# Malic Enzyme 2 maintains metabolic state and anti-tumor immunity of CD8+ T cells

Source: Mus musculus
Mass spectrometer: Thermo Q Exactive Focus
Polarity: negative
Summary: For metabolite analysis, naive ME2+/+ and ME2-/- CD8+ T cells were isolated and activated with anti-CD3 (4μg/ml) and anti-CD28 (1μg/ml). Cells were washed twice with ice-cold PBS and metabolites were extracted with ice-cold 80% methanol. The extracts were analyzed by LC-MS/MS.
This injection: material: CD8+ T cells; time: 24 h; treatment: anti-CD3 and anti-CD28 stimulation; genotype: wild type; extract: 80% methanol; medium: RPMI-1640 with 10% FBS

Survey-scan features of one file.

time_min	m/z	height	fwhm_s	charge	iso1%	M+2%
22.75	89.025	4.6e6	4	-	-	-
22.77	154.948	2.4e6	12	-	-	-
22.78	89.025	4.4e6	4	-	-	-
22.78	119.017	3.0e6	13	-	-	-
22.80	94.981	7.8e6	9	-	-	-
22.83	89.025	4.5e6	11	-	-	-
22.92	201.026	3.1e6	118	-	-	-
23.03	154.948	2.2e6	30	-	-	-
23.09	94.981	7.7e6	16	-	-	-
23.09	89.025	4.8e6	9	-	-	-
23.13	94.981	7.7e6	5	-	-	-
23.18	119.017	3.1e6	7	-	-	-
23.21	141.017	5.2e6	7	-	-	-
23.23	119.017	2.9e6	5	-	-	-
23.30	94.981	8.0e6	18	-	-	-
23.30	119.017	3.2e6	11	-	-	-
23.50	89.025	4.8e6	8	-	-	-
23.57	89.025	4.4e6	5	-	-	-
23.57	119.017	3.1e6	10	-	-	-
23.59	94.981	8.0e6	14	-	-	-
23.59	141.017	5.6e6	9	-	-	-
23.61	154.948	2.2e6	31	-	-	-
23.67	94.981	7.1e6	6	-	-	-
23.70	94.981	7.8e6	9	-	-	-
23.70	141.017	5.7e6	6	-	-	-
23.71	89.025	4.7e6	11	-	-	-
23.80	94.981	7.4e6	8	-	-	-
23.85	119.017	3.0e6	11	-	-	-
23.86	89.025	4.5e6	12	-	-	-
23.91	94.981	7.5e6	11	-	-	-
24.14	89.025	4.4e6	7	-	-	-
24.14	119.017	3.2e6	5	-	-	-
24.15	94.981	7.7e6	14	-	-	-
24.15	141.017	6.2e6	11	-	-	-
24.23	119.017	3.1e6	9	-	-	-
24.25	94.981	7.4e6	7	-	-	-
24.29	94.981	7.0e6	6	-	-	-
24.34	89.025	4.8e6	9	-	-	-
24.35	94.981	7.7e6	4	-	-	-
24.35	141.017	6.0e6	12	-	-	-
